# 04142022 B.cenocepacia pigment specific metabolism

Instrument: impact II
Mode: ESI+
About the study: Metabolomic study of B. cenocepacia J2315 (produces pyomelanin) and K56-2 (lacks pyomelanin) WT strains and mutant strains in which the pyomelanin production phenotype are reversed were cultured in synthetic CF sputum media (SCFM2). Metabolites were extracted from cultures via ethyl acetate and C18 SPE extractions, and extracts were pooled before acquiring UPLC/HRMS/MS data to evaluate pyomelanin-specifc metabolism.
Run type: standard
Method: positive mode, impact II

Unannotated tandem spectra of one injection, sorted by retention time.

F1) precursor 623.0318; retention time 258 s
strong (>30%): 393.9715 477.9894 540.0063 623.0316
medium (5-30%): 125.9910 269.9371 289.9422 290.9278 291.9390 311.9477 329.9579 331.9535 351.9594 353.9559 373.9651 395.9666 413.9778 415.9723 455.9879 475.9937 541.0114 558.0159

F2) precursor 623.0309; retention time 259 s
strong (>30%): 331.9541 393.9713 413.9777 415.9736 455.9886 475.9943 477.9900 540.0068 558.0161 623.0320
medium (5-30%): 125.9916 269.9369 289.9434 290.9265 291.9389 311.9479 329.9580 333.9496 351.9603 353.9567 457.9830 541.0114

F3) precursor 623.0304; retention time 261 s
strong (>30%): 393.9705 475.9945 477.9896 540.0068 558.0173 623.0316
medium (5-30%): 125.9912 269.9383 289.9434 290.9284 291.9388 329.9571 331.9536 333.9490 351.9601 353.9549 395.9680 413.9768 415.9733 455.9875 478.9874 541.0095

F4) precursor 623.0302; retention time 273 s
strong (>30%): 393.9699 475.9940 477.9894 540.0072 558.0176 623.0321
medium (5-30%): 269.9373 289.9433 290.9272 291.9409 329.9572 331.9530 333.9495 351.9602 353.9552 373.9641 395.9670 413.9771 415.9726 455.9869 457.9851 541.0082

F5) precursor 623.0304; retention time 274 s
strong (>30%): 331.9536 393.9708 413.9771 455.9880 475.9948 477.9899 540.0069 558.0168 623.0322
medium (5-30%): 125.9914 269.9370 289.9427 290.9268 291.9393 311.9473 329.9578 333.9485 351.9604 353.9553 373.9649 415.9731 457.9845

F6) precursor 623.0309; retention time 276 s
strong (>30%): 331.9543 393.9709 455.9875 475.9945 477.9897 540.0066 558.0166 623.0319
medium (5-30%): 125.9920 269.9361 287.9478 289.9427 290.9276 291.9388 329.9575 351.9597 352.9439 353.9557 395.9669 413.9776 415.9726 541.0096

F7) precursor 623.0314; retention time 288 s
strong (>30%): 393.9700 477.9886 540.0058 623.0306
medium (5-30%): 125.9913 186.9624 269.9373 287.9475 289.9423 291.9383 311.9480 329.9572 331.9535 351.9606 373.9638 413.9769 415.9723 455.9869 457.9843 475.9934 541.0087 558.0175

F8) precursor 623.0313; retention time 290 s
strong (>30%): 331.9539 393.9711 413.9773 455.9868 475.9932 477.9908 540.0070 558.0175 623.0312
medium (5-30%): 125.9917 269.9369 289.9431 290.9269 291.9391 309.9515 333.9485 351.9603 353.9560 373.9655 415.9729 457.9846 541.0096

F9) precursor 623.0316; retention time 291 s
strong (>30%): 331.9538 393.9713 413.9770 455.9882 475.9949 477.9892 540.0068 558.0179 623.0318
medium (5-30%): 125.9912 269.9359 287.9478 289.9430 290.9281 291.9389 311.9474 333.9505 351.9608 353.9564 395.9659 415.9724 457.9850

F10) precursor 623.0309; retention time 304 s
strong (>30%): 393.9706 475.9939 477.9894 540.0070 558.0178 623.0330
medium (5-30%): 125.9917 269.9373 289.9427 290.9274 291.9391 329.9583 331.9544 333.9510 351.9597 353.9553 373.9663 413.9781 415.9717 455.9873 457.9846 541.0087

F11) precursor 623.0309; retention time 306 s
strong (>30%): 331.9545 393.9703 413.9772 455.9872 475.9938 477.9891 540.0065 558.0185 623.0317
medium (5-30%): 125.9915 267.9402 269.9378 289.9433 290.9268 291.9394 329.9571 333.9507 351.9587 395.9656 415.9719 457.9824 541.0109

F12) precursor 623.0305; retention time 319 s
strong (>30%): 393.9708 477.9904 540.0073 558.0176 623.0325
medium (5-30%): 125.9913 269.9375 287.9482 289.9430 290.9280 291.9380 329.9590 331.9538 351.9597 353.9549 373.9649 413.9769 415.9721 455.9878 457.9838 475.9943 541.0104

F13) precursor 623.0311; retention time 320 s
strong (>30%): 331.9541 393.9702 413.9764 415.9732 455.9881 475.9941 477.9893 540.0070 558.0181 623.0326
medium (5-30%): 125.9914 269.9363 287.9477 289.9431 290.9269 291.9383 311.9469 329.9572 351.9593 353.9559 457.9846 541.0087

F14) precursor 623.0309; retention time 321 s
strong (>30%): 331.9537 393.9713 413.9771 455.9880 475.9943 477.9906 540.0073 558.0187 623.0322
medium (5-30%): 125.9913 269.9369 287.9475 289.9431 290.9272 291.9392 311.9478 351.9602 353.9562 395.9663 415.9728 457.9850 541.0082

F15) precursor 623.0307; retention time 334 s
strong (>30%): 393.9694 455.9871 475.9937 477.9895 540.0068 623.0318
medium (5-30%): 125.9917 269.9369 289.9428 290.9272 291.9374 311.9482 329.9575 331.9540 333.9484 351.9597 352.9458 353.9561 413.9762 415.9730 541.0101 558.0164

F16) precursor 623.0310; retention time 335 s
strong (>30%): 331.9534 393.9703 455.9881 475.9936 477.9898 540.0063 623.0322
medium (5-30%): 125.9912 269.9364 289.9441 290.9278 291.9392 311.9471 333.9488 351.9602 353.9551 373.9645 413.9770 415.9723 457.9846 541.0109 558.0181

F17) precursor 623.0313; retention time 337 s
strong (>30%): 331.9537 393.9701 413.9781 455.9880 475.9945 477.9893 540.0067 558.0160 623.0320
medium (5-30%): 125.9908 186.9628 269.9373 287.9469 289.9427 290.9273 291.9391 351.9604 353.9558 373.9642 395.9670 415.9726 541.0094

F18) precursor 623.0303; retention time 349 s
strong (>30%): 393.9702 475.9940 477.9896 540.0060 623.0319
medium (5-30%): 125.9913 269.9359 289.9432 290.9271 291.9381 311.9484 331.9533 333.9509 351.9599 353.9550 373.9669 395.9667 413.9781 415.9724 455.9878 541.0104 558.0175

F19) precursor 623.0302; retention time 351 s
strong (>30%): 331.9537 393.9713 455.9870 475.9940 477.9890 540.0062 558.0178 623.0313
medium (5-30%): 125.9911 269.9371 289.9425 290.9273 291.9388 311.9484 333.9494 351.9599 353.9557 373.9651 413.9771 415.9720 457.9827 541.0112

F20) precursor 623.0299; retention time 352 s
strong (>30%): 331.9543 393.9709 413.9777 455.9865 475.9934 477.9901 540.0068 558.0181 623.0317
medium (5-30%): 125.9913 269.9355 274.9317 289.9424 290.9266 291.9384 311.9461 333.9492 351.9612 353.9556 415.9731 457.9826 541.0076

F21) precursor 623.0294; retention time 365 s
strong (>30%): 311.0800 331.9527 393.9703 413.9768 455.9868 475.9952 477.9891 540.0068 558.0163 623.0316
medium (5-30%): 125.9911 269.9373 287.9469 289.9425 290.9271 291.9387 311.9461 351.9597 353.9548 373.9643 415.9715 541.0079

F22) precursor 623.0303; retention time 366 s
strong (>30%): 331.9537 351.9589 393.9706 413.9769 415.9724 455.9872 475.9944 477.9902 540.0056 558.0182 623.0319
medium (5-30%): 125.9911 269.9366 289.9426 290.9286 311.0802 311.9465 333.9494 353.9554 373.9648 457.9821 541.0110

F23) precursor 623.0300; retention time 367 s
strong (>30%): 331.9528 393.9708 413.9782 415.9730 455.9876 475.9933 477.9904 540.0068 558.0170 623.0327
medium (5-30%): 125.9909 269.9362 287.9477 289.9439 290.9270 291.9377 311.0807 329.9583 333.9486 351.9606 373.9662 541.0099

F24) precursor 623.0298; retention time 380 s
strong (>30%): 393.9707 475.9935 477.9901 540.0074 623.0324
medium (5-30%): 125.9914 269.9366 289.9438 290.9282 291.9390 311.9477 329.9571 331.9520 351.9583 353.9561 395.9668 413.9773 415.9722 455.9868 457.9840 541.0123 558.0185

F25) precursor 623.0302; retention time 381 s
strong (>30%): 331.9545 393.9707 413.9774 455.9876 475.9944 477.9896 540.0067 558.0186 623.0307
medium (5-30%): 125.9914 269.9371 289.9429 290.9271 291.9389 311.9476 329.9582 333.9500 351.9602 353.9565 415.9737 457.9843 541.0090

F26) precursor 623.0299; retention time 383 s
strong (>30%): 393.9704 413.9767 455.9876 475.9940 477.9906 540.0070 558.0179 623.0320
medium (5-30%): 125.9910 269.9363 287.9469 289.9427 290.9266 291.9384 329.9585 331.9532 333.9510 351.9597 353.9553 373.9644 415.9730 541.0121

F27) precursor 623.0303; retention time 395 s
strong (>30%): 393.9707 477.9901 540.0071 623.0324
medium (5-30%): 125.9911 269.9379 289.9430 290.9271 291.9388 331.9535 333.9488 351.9607 353.9531 373.9646 395.9666 413.9758 415.9738 455.9868 457.9850 475.9954 541.0099 558.0183

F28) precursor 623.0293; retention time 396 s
strong (>30%): 331.9539 393.9708 475.9938 477.9901 540.0065 558.0168 623.0320
medium (5-30%): 125.9909 267.9415 269.9361 289.9431 290.9266 291.9386 329.9570 351.9603 353.9547 395.9679 413.9771 415.9724 455.9877 457.9834 541.0112

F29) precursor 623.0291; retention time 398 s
strong (>30%): 393.9701 413.9767 455.9875 475.9932 477.9890 540.0071 558.0169 623.0315
medium (5-30%): 125.9912 269.9378 287.9475 289.9422 290.9265 311.9462 331.9532 333.9499 351.9599 353.9549 373.9632 415.9720 457.9828 541.0093

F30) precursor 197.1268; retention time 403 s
strong (>30%): 149.0226 157.0766 158.0018 180.1018 197.1275
medium (5-30%): 120.0451 186.1306
